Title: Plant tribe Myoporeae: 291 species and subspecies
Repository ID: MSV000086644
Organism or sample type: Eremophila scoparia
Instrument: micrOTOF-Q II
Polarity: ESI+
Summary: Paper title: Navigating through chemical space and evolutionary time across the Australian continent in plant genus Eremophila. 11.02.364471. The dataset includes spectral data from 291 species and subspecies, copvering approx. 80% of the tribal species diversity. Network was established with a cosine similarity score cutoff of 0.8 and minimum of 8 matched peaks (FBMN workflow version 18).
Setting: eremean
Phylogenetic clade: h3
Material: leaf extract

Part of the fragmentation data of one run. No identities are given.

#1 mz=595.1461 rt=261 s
mz,intensity
577.146,290
559.137,341
541.137,305
523.118,201
499.120,184
475.120,346
458.120,281
457.111,999
439.102,425
379.080,246

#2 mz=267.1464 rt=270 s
mz,intensity
189.124,690
145.098,535
135.081,855
123.080,556
121.065,530
119.084,999
107.085,634
105.071,703
93.070,676
81.069,569

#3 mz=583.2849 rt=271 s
mz,intensity
281.138,360
268.161,149
267.156,999
264.129,128
263.128,456
249.152,103
233.145,168
203.110,123
147.043,123
108.094,81

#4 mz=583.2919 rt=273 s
mz,intensity
285.167,86
281.136,402
268.161,150
267.156,999
263.126,430
249.149,93
245.114,88
232.144,131
203.107,140
181.087,89

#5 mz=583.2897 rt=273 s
mz,intensity
285.169,63
282.142,159
281.136,350
268.161,122
267.159,999
263.126,604
245.115,111
217.116,87
203.105,205
181.087,74

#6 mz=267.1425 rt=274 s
mz,intensity
189.127,734
159.079,726
145.102,999
135.079,954
123.081,681
121.064,792
119.085,936
109.066,763
107.086,873
105.070,972

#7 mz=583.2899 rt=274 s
mz,intensity
285.186,57
281.135,276
268.166,274
267.159,999
264.131,59
263.124,506
245.113,204
232.154,68
203.109,84
147.039,71

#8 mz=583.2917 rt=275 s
mz,intensity
497.100,81
281.137,327
268.156,155
267.160,999
264.132,108
263.128,484
245.121,84
233.153,122
232.147,88
203.108,151

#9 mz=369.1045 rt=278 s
mz,intensity
178.056,224
177.055,999
149.063,29
145.028,254
131.055,31
117.036,37

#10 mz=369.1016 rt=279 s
mz,intensity
351.108,20
195.061,40
178.056,192
177.054,999
149.064,34
145.029,164
117.033,39
84.041,29

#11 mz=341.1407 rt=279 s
mz,intensity
245.118,54
218.131,45
199.115,55
181.081,40
178.056,112
177.053,999
175.069,40
149.111,89
147.043,114
145.027,283

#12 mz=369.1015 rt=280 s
mz,intensity
195.068,20
179.059,18
178.057,132
177.054,999
149.058,20
145.028,212
134.029,17
124.002,20
89.037,16

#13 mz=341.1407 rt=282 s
mz,intensity
245.120,60
218.124,39
217.123,120
203.105,70
178.058,83
177.053,999
171.123,100
149.092,57
147.046,57
145.027,333

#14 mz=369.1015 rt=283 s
mz,intensity
195.064,12
178.058,134
177.054,999
149.061,13
146.033,22
145.027,210
134.039,15
117.031,27
111.040,11

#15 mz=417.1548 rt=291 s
mz,intensity
308.129,29
241.150,78
223.135,29
151.114,26
150.098,158
149.097,999
141.016,117
121.101,37
113.023,47
93.073,35

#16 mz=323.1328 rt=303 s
mz,intensity
245.119,82
201.124,133
199.113,79
171.078,88
164.045,92
163.039,999
161.127,87
145.029,87
129.071,109
83.045,120

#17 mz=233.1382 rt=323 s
mz,intensity
173.098,610
172.084,229
161.095,260
159.115,229
159.080,456
158.071,347
149.097,194
145.099,333
135.080,999
105.069,242

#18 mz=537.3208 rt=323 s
mz,intensity
253.176,105
252.166,157
251.163,999
233.153,508
215.142,656
177.086,154
177.054,239
175.112,280
173.097,403
161.096,172

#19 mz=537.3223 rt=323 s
mz,intensity
269.174,133
252.169,144
251.164,999
233.153,525
215.142,572
177.090,130
177.056,139
175.112,334
173.096,388
161.096,154

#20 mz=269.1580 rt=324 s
mz,intensity
215.141,240
177.090,346
175.111,476
173.096,999
161.094,598
160.086,240
159.079,220
149.095,562
145.100,254
135.080,290

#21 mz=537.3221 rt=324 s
mz,intensity
269.176,125
252.167,157
251.164,999
233.152,485
215.143,681
177.089,104
177.055,90
175.112,312
173.096,404
161.095,180

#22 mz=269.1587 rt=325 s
mz,intensity
215.138,233
177.090,354
175.114,361
173.097,999
161.094,429
159.081,239
158.074,156
149.097,362
145.101,305
135.080,220

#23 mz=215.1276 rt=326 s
mz,intensity
174.099,214
173.095,999
172.087,326
160.089,349
159.081,300
158.070,460
145.101,511
91.054,224
81.071,275
79.054,236

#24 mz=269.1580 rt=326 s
mz,intensity
215.143,224
187.111,193
177.089,212
175.111,248
173.096,999
161.096,302
159.081,167
149.094,236
145.100,275
135.079,174

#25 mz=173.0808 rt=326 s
mz,intensity
160.087,177
158.072,999
145.098,193
145.066,154
142.078,322
130.077,252
129.068,277
117.068,210
115.053,199
91.052,151

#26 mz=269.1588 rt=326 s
mz,intensity
215.141,174
177.090,268
175.112,367
173.096,999
161.097,309
160.087,150
158.075,176
149.094,278
145.101,257
135.080,203

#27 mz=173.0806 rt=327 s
mz,intensity
160.090,202
159.080,206
158.073,999
157.065,253
145.105,158
145.064,237
142.078,173
130.079,156
129.068,262
115.057,171

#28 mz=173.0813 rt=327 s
mz,intensity
160.087,220
158.073,999
155.083,155
145.100,177
145.066,300
142.079,211
130.079,219
129.070,296
105.068,168
91.054,169

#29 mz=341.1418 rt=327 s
mz,intensity
177.055,238
167.109,333
149.095,238
139.039,739
121.100,378
111.043,999
95.086,152
93.031,166
83.049,283
67.053,296

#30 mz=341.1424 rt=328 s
mz,intensity
177.056,215
167.107,491
149.095,300
139.039,999
125.059,153
121.101,363
111.044,958
95.084,196
93.069,157
83.049,165

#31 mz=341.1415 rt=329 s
mz,intensity
177.055,205
167.106,631
149.097,373
139.038,991
125.058,252
121.099,390
111.044,999
95.088,157
93.068,191
67.053,156

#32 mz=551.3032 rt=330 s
mz,intensity
283.148,233
266.148,223
265.144,999
251.164,847
247.132,407
233.152,213
219.140,924
215.146,275
175.110,265
173.096,200

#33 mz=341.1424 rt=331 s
mz,intensity
177.056,242
167.107,437
149.098,289
139.039,867
125.060,185
121.101,546
111.044,999
95.050,159
93.069,163
83.049,148

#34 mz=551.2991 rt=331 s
mz,intensity
283.148,188
266.144,163
265.146,857
251.164,832
247.135,407
233.152,247
220.139,152
219.137,999
175.111,433
173.094,178

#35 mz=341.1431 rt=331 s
mz,intensity
177.054,177
167.109,273
149.097,137
139.039,946
125.060,233
121.100,394
111.044,999
95.085,171
93.035,132
83.051,221

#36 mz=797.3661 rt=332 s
mz,intensity
494.204,56
493.213,80
329.157,417
312.150,212
311.147,999
293.138,121
183.062,62
168.108,56
167.108,262
149.096,355

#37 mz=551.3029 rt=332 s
mz,intensity
283.154,329
265.142,896
252.164,166
251.164,684
247.135,307
233.159,211
219.136,999
215.142,157
177.087,225
175.110,257

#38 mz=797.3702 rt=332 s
mz,intensity
493.206,116
475.200,57
330.162,92
329.160,327
312.151,192
311.146,999
293.138,115
183.065,90
167.108,271
149.096,400

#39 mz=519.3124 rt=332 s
mz,intensity
252.177,119
251.165,999
234.159,112
233.155,195
215.139,264
193.125,293
177.053,242
176.113,104
175.113,583
173.092,175

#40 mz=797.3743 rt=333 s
mz,intensity
511.213,58
493.209,120
330.163,66
329.158,320
312.153,199
311.148,999
293.135,102
183.068,97
167.106,351
149.095,322

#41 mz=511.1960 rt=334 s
mz,intensity
311.150,263
293.134,248
183.068,48
167.106,191
165.052,95
150.099,115
149.096,999
127.036,57
121.101,63
93.068,81

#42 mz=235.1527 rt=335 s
mz,intensity
173.094,462
172.087,206
160.086,402
159.081,457
158.076,379
145.099,340
135.081,999
119.085,192
105.068,206
93.070,171

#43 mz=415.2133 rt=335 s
mz,intensity
235.171,450
217.158,999
161.097,370
147.078,191
135.079,476
133.100,355
123.083,146
119.083,292
93.071,184
85.028,138

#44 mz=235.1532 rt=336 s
mz,intensity
174.102,213
173.095,302
161.093,293
159.078,220
145.099,212
145.065,177
136.081,179
135.080,999
131.090,174
91.056,213

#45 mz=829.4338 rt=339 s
mz,intensity
417.238,32
416.240,64
415.227,322
397.222,193
254.180,58
253.179,319
236.169,218
235.170,999
219.177,53
217.160,306

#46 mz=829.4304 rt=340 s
mz,intensity
416.239,87
415.227,307
398.221,53
397.222,287
254.193,59
253.178,305
236.174,158
235.170,999
219.174,122
217.157,234

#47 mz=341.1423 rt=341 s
mz,intensity
167.108,387
157.048,141
149.095,337
139.039,956
125.059,236
121.099,408
111.043,999
83.048,201
81.070,161
67.053,180

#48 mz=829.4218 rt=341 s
mz,intensity
416.234,56
415.230,333
398.232,78
397.223,179
253.181,288
236.170,162
235.170,999
219.172,155
217.157,321
135.080,64

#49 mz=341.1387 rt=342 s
mz,intensity
167.107,503
149.096,353
139.110,139
139.039,999
125.060,188
121.101,472
121.027,134
111.045,934
83.049,228
81.069,199

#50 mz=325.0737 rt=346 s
mz,intensity
231.142,80
201.126,92
164.044,167
163.039,999
159.078,164
147.080,129
145.098,71
145.026,100
135.043,101
117.034,71

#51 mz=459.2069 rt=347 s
mz,intensity
312.159,43
311.149,216
293.137,174
167.105,226
150.100,76
149.096,999
127.037,40
113.064,40
111.045,54
85.027,75

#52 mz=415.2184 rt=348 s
mz,intensity
235.168,507
218.162,173
217.159,999
175.148,173
161.096,591
147.081,177
135.082,479
133.101,592
119.086,207
85.029,204

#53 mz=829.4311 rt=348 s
mz,intensity
416.234,49
415.231,243
397.225,139
254.187,45
253.182,188
236.169,155
235.170,999
219.173,117
218.165,43
217.160,216

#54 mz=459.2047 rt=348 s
mz,intensity
312.152,80
311.142,222
293.138,120
168.099,47
167.105,260
150.101,118
149.094,999
121.102,58
93.070,32
85.028,48

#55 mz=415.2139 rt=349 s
mz,intensity
235.169,509
218.161,177
217.158,999
175.147,192
161.096,587
147.080,187
135.081,477
133.101,570
119.086,260
85.028,268

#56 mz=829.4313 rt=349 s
mz,intensity
416.236,62
415.232,292
398.232,65
397.220,197
253.180,306
236.173,225
235.169,999
219.172,175
218.159,47
217.157,243

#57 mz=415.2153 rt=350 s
mz,intensity
235.169,546
218.163,174
217.157,999
175.147,203
161.096,476
135.080,470
133.101,584
119.088,232
85.029,185
69.069,159

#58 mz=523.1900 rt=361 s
mz,intensity
339.108,63
312.155,74
311.148,323
294.144,63
293.140,92
177.054,388
167.101,177
150.100,60
149.094,999
93.068,86

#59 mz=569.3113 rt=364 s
mz,intensity
267.156,79
252.167,181
251.164,999
233.154,366
216.145,86
215.144,390
177.091,80
175.110,138
173.097,198
161.097,140

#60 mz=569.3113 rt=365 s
mz,intensity
267.159,79
252.166,171
251.164,999
234.158,57
233.153,385
216.146,71
215.143,464
175.111,147
173.096,286
161.097,118
